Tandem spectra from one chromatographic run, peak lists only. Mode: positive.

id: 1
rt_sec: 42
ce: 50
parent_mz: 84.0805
moz: [42.0338]
int: [1.00]

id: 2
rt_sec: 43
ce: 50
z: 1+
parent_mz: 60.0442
moz: [60.0443,43.0178,42.0337]
int: [1.00,0.35,0.01]

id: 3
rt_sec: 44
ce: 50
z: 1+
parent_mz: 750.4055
moz: [709.3788,750.4052,693.3497,219.0932,471.1509,299.0245,331.1447,88.0762,79.0975,509.9774,175.1108,95.9304]
int: [1.00,0.29,0.26,0.16,0.14,0.08,0.07,0.06,0.05,0.05,0.05,0.05]

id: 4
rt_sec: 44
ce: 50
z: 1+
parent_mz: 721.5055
moz: [93.8349,110.0525,656.9002,98.3397]
int: [1.00,0.87,0.71,0.67]

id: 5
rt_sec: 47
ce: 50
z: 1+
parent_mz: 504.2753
moz: [119.0852,107.0857,90.0914]
int: [1.00,0.10,0.09]

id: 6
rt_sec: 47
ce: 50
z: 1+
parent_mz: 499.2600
moz: [59.0603,72.4958,275.9425,331.1299,74.6814]
int: [1.00,0.07,0.07,0.06,0.06]

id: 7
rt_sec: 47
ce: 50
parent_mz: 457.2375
moz: [119.0854,107.0855,81.9285,212.9071]
int: [1.00,0.25,0.15,0.15]

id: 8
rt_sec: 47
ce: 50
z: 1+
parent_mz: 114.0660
moz: [44.0494,114.0664,68.0495]
int: [1.00,0.96,0.21]

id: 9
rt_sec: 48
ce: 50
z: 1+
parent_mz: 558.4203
moz: [59.0493,175.5676,497.1116,101.6033,60.7597,67.1417,68.1081,108.6498,116.4281]
int: [1.00,0.37,0.35,0.34,0.33,0.32,0.31,0.31,0.30]

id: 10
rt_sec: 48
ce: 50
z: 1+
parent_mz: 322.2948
moz: [222.6549,76.2752,65.9608]
int: [1.00,0.92,0.88]

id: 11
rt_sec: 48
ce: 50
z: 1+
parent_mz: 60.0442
moz: [60.0443,43.0178,42.0337]
int: [1.00,0.36,0.01]

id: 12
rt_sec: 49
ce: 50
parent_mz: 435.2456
moz: [234.9962,111.1771,59.0749,142.9205,102.8388,54.2231,72.7872]
int: [1.00,0.88,0.87,0.87,0.86,0.84,0.82]

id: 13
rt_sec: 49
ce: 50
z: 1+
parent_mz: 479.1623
moz: [464.1853,332.1384,404.1678,234.8777,55.0359]
int: [1.00,0.52,0.48,0.44,0.40]

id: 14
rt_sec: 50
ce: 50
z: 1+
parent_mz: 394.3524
moz: [89.0595,57.0699,71.0861,350.6586,119.9313]
int: [1.00,0.88,0.80,0.80,0.65]

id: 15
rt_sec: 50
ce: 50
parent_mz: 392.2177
moz: [95.2090,82.6571,185.4409,70.1893,65.1155,91.4827,75.1034,73.0028,55.3600,369.0422,57.4350]
int: [1.00,0.98,0.94,0.94,0.94,0.92,0.91,0.86,0.82,0.80,0.78]

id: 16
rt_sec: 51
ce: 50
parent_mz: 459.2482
moz: [119.0855,135.0809,107.0856,151.0175]
int: [1.00,0.15,0.10,0.06]

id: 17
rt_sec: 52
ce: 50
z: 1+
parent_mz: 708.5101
moz: [551.3293,495.2655,327.0779,383.1415,439.2012,607.3926,90.9999,663.4574]
int: [1.00,0.92,0.91,0.85,0.71,0.33,0.17,0.15]

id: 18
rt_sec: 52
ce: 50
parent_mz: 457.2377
moz: [119.0861,90.8908,65.3458,318.2104,134.5565,89.3803,137.3658,54.1499]
int: [1.00,0.67,0.66,0.62,0.62,0.58,0.57,0.55]

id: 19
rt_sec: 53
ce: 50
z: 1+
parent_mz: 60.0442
moz: [60.0443,43.0178,42.0338]
int: [1.00,0.33,0.01]

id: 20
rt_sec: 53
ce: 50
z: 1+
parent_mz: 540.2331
moz: [389.1738,89.0597,57.4952,98.4940,133.3922,65.3473]
int: [1.00,0.63,0.53,0.53,0.52,0.49]

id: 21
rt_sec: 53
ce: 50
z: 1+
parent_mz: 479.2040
moz: [404.1599,464.1823,157.0684,129.1407]
int: [1.00,0.98,0.88,0.78]

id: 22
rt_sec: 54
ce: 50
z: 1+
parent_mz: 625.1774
moz: [493.1377,552.1549,565.1589,625.1769,506.1405,551.1443,566.1633,547.1477,477.1037,491.1168,459.1371,78.0984]
int: [1.00,0.85,0.59,0.56,0.41,0.34,0.33,0.28,0.27,0.23,0.20,0.16]

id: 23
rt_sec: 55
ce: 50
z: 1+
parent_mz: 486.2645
moz: [119.0855,107.0855,53.0987,57.3062,121.8361,65.1336]
int: [1.00,0.14,0.07,0.07,0.07,0.06]

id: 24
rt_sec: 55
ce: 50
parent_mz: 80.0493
moz: [80.0495,45.5340]
int: [1.00,0.06]

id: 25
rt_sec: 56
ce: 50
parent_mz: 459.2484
moz: [119.0859,445.8479,131.1391,65.0652,63.0732]
int: [1.00,0.41,0.40,0.39,0.33]

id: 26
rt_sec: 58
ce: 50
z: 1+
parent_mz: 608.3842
moz: [184.0734,89.0600,86.0967,81.0939,353.1906,116.1390,182.0145,259.9545]
int: [1.00,0.70,0.47,0.40,0.40,0.37,0.37,0.36]

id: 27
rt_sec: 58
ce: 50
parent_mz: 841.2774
moz: [767.4496,654.3596,768.4481,772.9329,820.4940,772.4233,553.3074,467.1890,749.4481,831.1381,400.1664,839.4309,593.3372,655.3521,839.2360,794.4244,621.3565,573.2971]
int: [1.00,0.96,0.55,0.52,0.51,0.51,0.49,0.47,0.44,0.42,0.40,0.38,0.32,0.29,0.28,0.28,0.27,0.27]

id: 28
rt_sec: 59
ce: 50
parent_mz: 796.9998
moz: [654.3578,767.4427,467.1874,553.3102,795.4265,632.3372,744.6209,400.1649,497.2165,528.2488,749.4381,621.3350,423.1927,774.4304,536.2930,412.2000]
int: [1.00,0.95,0.69,0.57,0.56,0.50,0.48,0.43,0.42,0.42,0.39,0.36,0.36,0.35,0.31,0.30]

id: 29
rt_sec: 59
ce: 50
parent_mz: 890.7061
moz: [767.4414,654.3608,768.4531,772.4315,553.3085,655.3616,467.1883,867.5198,546.2502,775.4329,791.4046,820.4802,524.2510,742.3973,828.9782,831.1438,857.4394,593.3234]
int: [1.00,0.89,0.48,0.47,0.40,0.37,0.36,0.32,0.30,0.27,0.27,0.27,0.26,0.26,0.25,0.25,0.25,0.24]

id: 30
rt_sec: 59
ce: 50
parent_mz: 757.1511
moz: [654.3614,590.0519]
int: [1.00,0.60]

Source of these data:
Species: Homo sapiens (uninfected)
Acquired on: Thermo Orbitrap Exploris 240
Sample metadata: material: red blood cells; treatment: vehicle (DMSO); health: uninfected; time: 8 h; chromatography: HILIC; Atlantis Premier BEH Z-HILIC (100 x 2.1mm, 1.7um)
Title: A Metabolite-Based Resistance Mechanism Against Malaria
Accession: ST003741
